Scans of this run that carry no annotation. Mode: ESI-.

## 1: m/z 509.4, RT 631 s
509.3 999

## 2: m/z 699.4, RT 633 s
237.1 46
312.3 289
313.3 64
367.4 166
456.3 45
476.3 63
496.3 60
607.4 38
641.6 244
642.6 40
652.6 38
667.4 45
699.4 47
699.4 999

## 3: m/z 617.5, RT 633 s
126.9 184
283.3 114
284.3 128
363.2 897
531.4 999
532.4 468
533.4 84
601.4 607
602.5 378
603.5 170
617.5 126
617.5 212

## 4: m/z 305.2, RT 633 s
219.1 999
289.2 224
305.2 266

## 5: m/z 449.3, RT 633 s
363.2 999
364.2 276
365.2 157
433.3 579
434.3 311

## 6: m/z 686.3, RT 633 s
126.9 223
138.1 208
223.0 157
296.3 235
312.3 172
312.3 212
533.4 145
641.6 999
642.6 349
656.4 153

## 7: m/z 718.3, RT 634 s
126.9 99
312.3 999
313.3 315

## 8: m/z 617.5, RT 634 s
126.9 127
142.1 95
283.3 104
363.2 999
364.2 210
365.2 102
531.4 640
532.4 359
533.4 106
601.5 712
602.5 516
603.5 92
617.5 102
617.5 324

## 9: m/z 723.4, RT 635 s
126.9 287
340.1 200
393.4 171
664.6 164
691.4 999
692.4 367
723.4 261

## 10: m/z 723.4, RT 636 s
126.9 339
312.3 220
340.1 559
393.4 188
677.4 261
691.3 163
691.4 999
692.4 322
693.4 151
723.4 220

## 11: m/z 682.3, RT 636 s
126.9 999
312.3 939
409.3 488
680.4 547

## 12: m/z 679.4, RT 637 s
126.9 517
557.2 177
677.5 264
679.4 999
679.4 107

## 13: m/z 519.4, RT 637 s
423.4 49
473.4 92
473.4 999
474.4 61
474.4 358
475.4 95

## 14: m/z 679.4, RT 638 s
126.9 591
173.0 91
218.8 91
605.4 300
617.5 115
677.4 132
679.4 999

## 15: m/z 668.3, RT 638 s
256.1 671
366.2 609
533.4 750
534.4 578
620.5 999

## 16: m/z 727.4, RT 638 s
255.2 448
316.3 191
397.3 238
651.4 266
667.4 177
669.6 327
680.6 868
681.6 177
682.6 247
695.4 383
725.4 280
727.4 999

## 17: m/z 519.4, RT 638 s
113.0 50
473.4 999
474.4 305
475.4 128
501.4 68

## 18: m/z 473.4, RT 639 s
219.1 112
457.4 125
473.4 999

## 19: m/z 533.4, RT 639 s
473.4 999
474.4 299
475.4 56
475.4 56
533.4 101

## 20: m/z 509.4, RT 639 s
126.9 999
509.3 886

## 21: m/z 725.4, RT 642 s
126.9 207
661.4 110
667.4 176
679.5 83
680.6 182
681.6 144
691.4 135
695.4 99
695.4 87
725.4 999

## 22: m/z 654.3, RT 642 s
113.0 999
125.1 50
126.9 72
163.0 103
169.1 85
312.3 85
313.3 44
565.1 53

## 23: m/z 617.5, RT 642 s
283.3 133
363.2 765
364.2 180
531.4 549
532.4 364
533.4 155
601.5 999
602.5 504
602.9 96
603.4 98
617.5 379

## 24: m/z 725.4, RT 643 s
126.9 52
234.0 146
235.0 59
249.1 52
250.1 102
393.4 94
629.4 63
661.4 76
680.6 102
681.6 98
681.6 84
693.4 69
694.4 67
725.4 999

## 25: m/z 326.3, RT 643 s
281.2 999

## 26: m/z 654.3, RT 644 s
109.3 53
113.0 999
119.0 182
163.0 210
169.1 82
187.1 63
312.3 125
313.3 53
415.2 53
417.2 60

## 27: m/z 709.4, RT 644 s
663.6 194
678.4 185
679.4 506
709.4 999

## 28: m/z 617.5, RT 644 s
363.2 807
364.2 172
365.2 116
531.4 809
532.4 231
533.4 146
601.5 999
602.5 528
603.4 225
617.5 118
617.5 299

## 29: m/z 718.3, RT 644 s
255.2 166
255.2 120
312.3 999
328.3 120
670.6 130

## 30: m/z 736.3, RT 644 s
126.9 66
266.3 52
282.3 999
283.3 256
326.3 161
344.3 44
677.5 45

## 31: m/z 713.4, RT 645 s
126.9 36
221.2 25
235.0 25
281.3 32
311.1 36
649.4 70
669.6 28
679.4 91
680.4 134
681.4 43
681.4 32
711.4 87
713.4 999
713.5 43

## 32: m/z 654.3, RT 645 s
113.0 207
119.0 320
163.0 999
164.0 45
312.3 293
313.3 85

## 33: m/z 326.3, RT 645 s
282.3 999

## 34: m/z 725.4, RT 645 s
629.4 256
678.4 275
679.6 320
680.6 730
681.6 365
725.4 371
725.4 999

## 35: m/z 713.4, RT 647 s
126.9 12
299.1 24
310.1 13
311.1 11
312.1 12
363.1 37
417.1 24
649.4 60
650.4 15
679.4 24
680.4 25
681.4 18
711.4 22
713.4 999

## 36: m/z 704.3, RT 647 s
312.3 211
313.3 107
641.6 340
642.6 999
643.6 751

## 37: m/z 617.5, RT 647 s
363.2 975
364.2 160
531.4 729
532.4 303
601.5 999
602.5 361
603.5 145
617.5 314

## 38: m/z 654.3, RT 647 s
113.0 70
119.0 410
155.0 46
163.0 999
312.3 345
313.3 79
359.0 41
534.3 44

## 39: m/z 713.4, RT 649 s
126.9 23
299.1 13
311.1 12
326.1 14
331.1 25
363.1 37
417.1 20
649.4 54
650.4 34
680.4 12
681.4 29
711.4 13
713.4 999
713.7 12

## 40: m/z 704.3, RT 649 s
126.9 140
228.8 104
312.3 242
641.6 451
642.6 999
643.6 388
644.6 164

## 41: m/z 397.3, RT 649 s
127.0 999
397.3 843

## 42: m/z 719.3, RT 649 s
216.8 47
242.1 50
283.0 46
312.3 999
313.3 454
328.3 67
578.3 55
681.4 53
681.4 149
682.4 53

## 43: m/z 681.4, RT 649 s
126.9 482
312.3 166
313.1 174
606.4 106
681.4 98
681.4 999

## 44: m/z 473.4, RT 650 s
219.1 197
329.3 39
457.4 72
457.4 44
458.4 47
473.4 999

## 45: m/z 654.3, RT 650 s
113.0 171
119.0 550
163.0 999
312.3 263
313.3 73
386.3 62
410.3 65
415.2 63

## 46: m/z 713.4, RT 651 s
126.9 15
299.1 14
311.1 22
331.1 20
353.1 13
363.1 32
417.1 19
649.4 71
650.4 18
651.4 13
679.4 10
681.4 29
713.4 999
713.6 9

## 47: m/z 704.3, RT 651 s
139.0 109
139.0 97
312.3 251
641.6 109
641.6 227
642.6 999
643.6 424
644.6 272

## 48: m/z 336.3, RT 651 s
319.3 32
336.3 31
336.3 999

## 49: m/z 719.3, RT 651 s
312.3 999
313.3 193
681.4 48

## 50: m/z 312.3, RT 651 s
264.3 999
312.2 556
312.3 772

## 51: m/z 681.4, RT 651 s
126.9 360
533.4 154
609.4 111
681.4 999

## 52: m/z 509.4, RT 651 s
179.1 578
336.3 671
363.2 905
433.3 687
509.3 999

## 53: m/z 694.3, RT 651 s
126.9 589
255.2 589
694.4 999

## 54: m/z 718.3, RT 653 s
312.3 999
313.3 170
578.3 41

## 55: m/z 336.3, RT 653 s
336.3 999

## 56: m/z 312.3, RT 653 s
264.3 395
312.3 999

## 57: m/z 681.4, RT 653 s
126.9 54
255.2 64
312.3 62
313.1 68
330.1 55
331.1 50
385.1 74
679.4 83
681.4 999

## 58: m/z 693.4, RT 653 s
126.9 145
216.8 73
253.2 114
693.4 999

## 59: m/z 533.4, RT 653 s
126.9 48
473.4 999
474.4 353
475.4 66
533.4 56

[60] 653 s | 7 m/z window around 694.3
126.9 117
300.3 169
693.4 999
693.5 65
694.3 114
694.4 602
695.4 125
695.4 168
696.4 123

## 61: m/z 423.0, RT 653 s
337.2 999

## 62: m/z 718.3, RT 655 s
312.3 999
313.3 150

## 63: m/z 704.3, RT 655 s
126.9 191
256.3 244
283.0 99
312.3 999
313.3 202
641.6 107
642.6 980
643.6 690
644.6 118
702.5 164

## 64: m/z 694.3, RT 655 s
126.9 458
172.8 229
694.4 999

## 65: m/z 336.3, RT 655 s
336.3 999

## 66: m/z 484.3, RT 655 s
189.0 999

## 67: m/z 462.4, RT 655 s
112.0 999
124.0 58
126.9 56
140.1 48
166.1 605
184.1 613
185.1 51
185.1 41
462.4 654

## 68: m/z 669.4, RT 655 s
297.2 90
299.1 87
299.2 113
373.1 120
610.3 92
611.3 87
612.3 118
637.4 196
638.4 92
669.4 999
669.6 139

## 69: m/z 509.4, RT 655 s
509.3 999

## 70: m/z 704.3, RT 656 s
126.9 260
230.8 148
230.8 105
243.1 117
256.3 101
303.2 109
312.3 136
312.3 999
314.3 105
409.0 167
410.0 124
642.6 735
643.6 393
644.6 109

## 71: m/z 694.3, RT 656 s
126.9 887
301.2 377
605.4 398
649.4 418
663.4 479
694.4 999

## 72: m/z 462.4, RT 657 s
112.0 881
122.1 48
124.0 112
140.1 103
166.1 619
167.1 78
184.1 965
185.1 58
462.4 999

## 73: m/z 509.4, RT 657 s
110.6 999

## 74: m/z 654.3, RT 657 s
145.0 138
163.0 48
171.0 70
189.0 258
312.3 999
313.3 175
484.3 417
485.3 80

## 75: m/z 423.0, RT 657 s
337.3 926
341.3 999

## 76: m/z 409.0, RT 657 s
389.3 999
390.3 671

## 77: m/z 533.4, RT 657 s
473.4 999
474.4 346
475.4 135
533.4 87

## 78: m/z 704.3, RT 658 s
228.2 147
299.3 106
312.3 999
313.3 382
328.4 129
641.5 124
641.6 295
642.6 902
643.0 138
643.6 272
643.6 718
644.6 175
646.1 106
704.5 129

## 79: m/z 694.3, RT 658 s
126.9 999
329.3 514
574.4 406
649.4 831
650.4 524
650.4 485
677.5 544

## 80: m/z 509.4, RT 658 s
363.2 999
434.3 604

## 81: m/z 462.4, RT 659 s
112.0 759
165.0 78
166.1 999
167.1 69
184.1 816
185.1 132
462.4 996

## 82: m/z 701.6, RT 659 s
312.3 198
476.3 58
641.6 999
642.6 528
643.6 179

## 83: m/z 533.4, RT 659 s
473.4 999
474.4 343
475.4 78
533.4 111

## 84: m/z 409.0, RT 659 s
311.3 449
389.3 999

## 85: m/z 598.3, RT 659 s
126.9 88
283.0 61
533.4 999
534.4 339
535.4 289
536.4 51

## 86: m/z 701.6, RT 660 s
126.9 104
312.3 208
641.6 999
642.6 469
643.6 219
701.5 83

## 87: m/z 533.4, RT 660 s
473.4 999
474.4 332
475.4 91
533.4 105

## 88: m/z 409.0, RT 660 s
135.9 694
364.2 458
389.3 999
391.3 729
407.3 694
409.4 505

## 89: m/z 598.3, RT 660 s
126.9 66
283.0 77
514.3 73
532.4 73
533.4 999
534.4 525
535.4 268
598.3 56

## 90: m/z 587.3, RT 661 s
255.2 245
256.2 232
533.4 999
534.4 660

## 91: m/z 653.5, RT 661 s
163.0 178
189.0 488
239.0 110
312.3 999
484.3 248
485.3 107

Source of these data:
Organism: Asparagopsis taxiformis
Instrument: Bruker timsTOF
Time: Spring
Material: gametophyte thalli
Sampling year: 2023
Sample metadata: temp: 22; site: Bat galim
Project: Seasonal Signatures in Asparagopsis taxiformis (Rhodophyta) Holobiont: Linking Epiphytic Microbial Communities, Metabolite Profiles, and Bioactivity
